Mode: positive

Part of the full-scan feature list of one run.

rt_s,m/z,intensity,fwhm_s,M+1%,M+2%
941,338.347,3.1e2,9,-,-
941,571.403,2.1e2,4,36,13
941,406.333,1.6e2,15,27,10
941,531.410,1.1e2,5,-,-
942,141.966,8.5e1,6,-,-
942,339.354,8.7e1,9,-,-
947,395.223,2.2e2,6,30,69
947,354.203,7.8e1,3,-,-
947,594.601,7.0e1,3,-,-
948,395.228,2.3e2,5,29,-
951,711.465,7.8e1,5,-,-
952,711.479,8.8e1,4,45,-
955,578.570,7.3e1,54,-,-
957,814.525,1.2e2,6,33,-
957,611.475,7.4e1,5,-,-
958,284.298,5.8e2,4,26,-
958,552.555,7.0e1,26,-,-
958,813.525,2.2e2,7,-,-
959,600.427,1.2e2,3,44,-
959,566.570,7.4e1,93,-,-
960,599.414,9.3e1,4,-,-
960,594.601,7.0e1,13,-,-
961,665.398,1.3e2,3,43,-
961,660.436,7.6e1,4,-,-
961,389.274,7.7e1,4,-,-
962,310.296,2.0e3,3,-,-
962,311.316,8.6e2,5,-,-
962,367.289,5.1e2,3,28,-
962,293.289,1.7e2,5,-,-
962,312.323,1.2e2,5,-,-
962,619.612,7.0e1,6,-,-
965,592.584,7.4e1,45,-,-
970,580.585,7.4e1,77,45,-
971,336.325,9.2e2,2,-,-
971,337.335,2.7e2,4,-,-
971,319.305,2.4e2,4,-,-
972,338.346,9.3e1,15,-,-
976,633.157,4.0e2,4,61,41
976,628.201,2.8e2,3,55,-
976,642.216,1.8e2,3,-,-
976,649.131,8.9e1,3,-,-
976,371.109,8.7e1,3,-,-
976,656.232,6.9e1,3,-,-
976,644.217,8.9e1,4,-,-
979,607.299,1.2e2,3,36,-
979,606.296,7.5e1,4,-,-
980,594.601,6.9e1,36,-,-
989,813.517,1.2e2,6,47,-
990,700.566,6.8e1,4,-,-
992,324.330,1.3e2,5,33,-
993,610.191,1.0e2,10,-,-
996,101.073,1.6e2,69,-,-
1000,803.551,3.2e2,4,52,17
1000,429.249,9.4e1,3,-,-
1000,413.267,1.1e3,4,-,-
1000,391.287,7.6e2,4,32,-
1000,414.276,3.4e2,4,24,-
1000,279.161,8.6e1,5,-,-
1001,149.028,1.8e2,4,-,-
1002,393.303,2.7e2,4,26,5
1010,536.170,4.0e2,5,55,40
1010,538.176,1.4e2,6,-,-
1010,541.128,9.2e1,5,42,35
1011,550.191,7.9e1,4,-,-
1019,957.569,1.5e2,3,73,-
1019,250.182,2.1e2,6,19,-
1020,340.364,2.4e2,4,-,-
1020,228.201,2.1e2,5,17,-
1020,675.681,3.5e3,3,44,10
1020,339.334,2.2e3,3,-,-
1020,338.778,1.6e3,3,-,-
1020,338.876,1.4e3,3,-,-
1020,321.318,6.5e2,4,-,-
1020,338.619,5.3e2,3,-,-
1020,406.332,3.3e2,4,26,13
1020,266.178,1.7e2,5,-,-
1020,697.667,9.2e1,4,60,-
1021,322.325,1.9e2,4,-,-
1021,360.331,8.2e1,4,-,-
1021,614.506,7.1e1,8,-,-
1021,1274.947,7.0e1,4,90,46
1021,959.577,1.6e3,7,54,16
1021,954.623,5.8e2,6,49,22
1021,312.330,3.3e2,3,-,-
1021,975.558,1.3e2,9,58,33
1022,613.493,1.2e2,6,-,-
1022,968.627,7.9e1,5,52,-
1022,968.641,7.9e1,5,52,-
1022,894.500,7.2e1,7,-,-
1023,853.464,1.1e2,8,48,12
1023,957.582,6.8e1,6,-,-
1023,928.564,7.2e1,9,-,-
1024,933.525,1.8e2,9,57,20
1024,893.491,1.4e2,4,-,-
1024,604.584,7.0e1,31,-,-
1026,552.549,7.7e1,5,-,-
1026,606.602,8.2e1,15,-,-
1027,594.601,7.6e1,15,-,-
1029,685.443,5.4e2,6,44,12
1029,694.503,4.3e2,6,48,14
1029,747.533,9.9e1,7,-,-
1029,742.504,7.6e1,7,-,-
1030,750.529,5.6e2,7,56,19
1030,764.541,5.3e2,7,45,13
1030,708.518,4.7e2,6,51,16
1030,763.525,4.5e2,6,-,-
1030,663.462,3.4e2,6,45,18
1030,680.489,7.4e1,6,63,-
1030,620.619,7.2e1,8,-,-
1030,701.416,8.0e1,8,-,-
1032,622.630,7.7e1,28,-,-
1033,592.583,7.1e1,15,-,-
1034,646.635,7.2e1,12,-,-
1034,608.615,8.7e1,42,-,-
1035,620.614,8.2e1,35,47,-
1035,636.636,6.9e1,3,-,-
1035,564.554,6.8e1,23,-,-
1036,618.600,6.8e1,28,-,-
1036,578.568,7.2e1,19,61,-
1037,594.599,8.0e1,12,-,-
1038,566.569,8.0e1,18,-,-
1040,634.628,7.7e1,20,-,-
1043,578.567,8.6e1,11,61,-
1044,590.564,7.0e1,26,-,-
1045,564.548,6.8e1,3,-,-
1047,797.525,5.0e3,4,41,12
1047,792.567,1.8e3,3,48,14
1047,771.471,7.4e2,4,45,14
1047,731.441,5.0e2,3,45,-
1047,806.585,4.3e2,3,49,13
1047,613.489,4.3e2,5,46,-
1047,813.500,4.1e2,4,51,23
1047,1572.066,3.2e2,3,99,44
1047,865.517,1.4e2,4,57,-
1047,726.475,1.3e2,3,43,-
1047,820.603,1.1e2,3,-,-
1047,787.453,9.5e1,4,-,-
1047,862.619,7.7e1,3,-,-
1047,691.414,4.0e2,4,37,10
1047,753.412,2.1e2,4,48,-
1047,833.480,1.2e2,4,46,-
1047,788.471,8.9e1,3,70,-
1050,606.599,8.6e1,31,-,-
1050,636.645,7.4e1,22,48,-
1051,580.586,8.3e1,26,-,-
1051,608.619,7.1e1,4,-,-
1052,552.554,7.9e1,26,-,-
1057,467.106,3.2e2,3,46,-
1057,594.598,7.4e1,11,-,-
1058,226.959,8.3e1,8,-,-
1059,566.569,7.0e1,16,-,-
1060,580.588,7.4e1,9,-,-
1061,608.606,7.4e1,4,-,-
1061,578.564,6.9e1,9,-,-
1062,580.580,7.6e1,4,-,-
1063,592.583,7.7e1,26,-,-
1063,622.631,7.6e1,10,-,-
1063,604.583,7.0e1,14,-,-
1064,594.595,7.8e1,9,-,-
1064,646.628,6.8e1,24,-,-
1064,594.605,7.4e1,10,48,-
1064,634.635,7.0e1,7,-,-
1064,632.616,6.8e1,5,-,-
1065,610.630,7.0e1,9,-,-
1065,618.604,6.9e1,4,-,-
1066,566.571,6.9e1,4,-,-
1067,144.983,4.4e2,15,-,-
1067,885.562,4.2e2,4,58,-
1067,146.984,2.4e2,16,-,-
1067,103.959,1.8e2,6,-,-
1067,907.543,1.7e2,4,59,-
1069,490.821,9.9e2,2,-,-
1069,453.789,5.6e2,2,-,-
1069,449.794,5.2e2,2,-,-
1069,486.826,4.8e2,3,43,58
1069,494.818,3.3e2,2,-,-
1069,527.857,2.0e2,3,-,-
1069,451.798,1.9e2,2,-,-
1069,149.957,3.8e2,2,-,-
1069,151.955,2.4e2,2,-,-
1069,303.888,1.5e2,3,-,-
1069,115.968,1.1e2,2,-,-
1069,421.799,9.8e1,3,-,-
1069,102.510,9.3e1,2,-,-
1069,271.894,7.9e1,3,-,-
1069,312.893,7.9e1,2,-,-
1070,111.018,7.4e2,4,-,-
1070,243.890,1.3e2,4,-,-
1071,282.917,1.1e2,5,-,-
1071,270.894,8.8e1,4,-,-
1072,241.887,4.3e2,5,-,-
1072,154.989,1.1e2,2,-,-
1073,213.895,7.3e1,6,-,-
1074,172.964,1.1e2,4,-,-
1074,131.935,8.3e1,6,-,-
1076,158.963,4.9e2,18,-,-
1077,154.993,1.8e2,14,-,-
1077,111.984,1.1e2,8,-,-
1077,128.955,2.0e2,19,-,-
1077,303.893,8.7e1,12,-,-
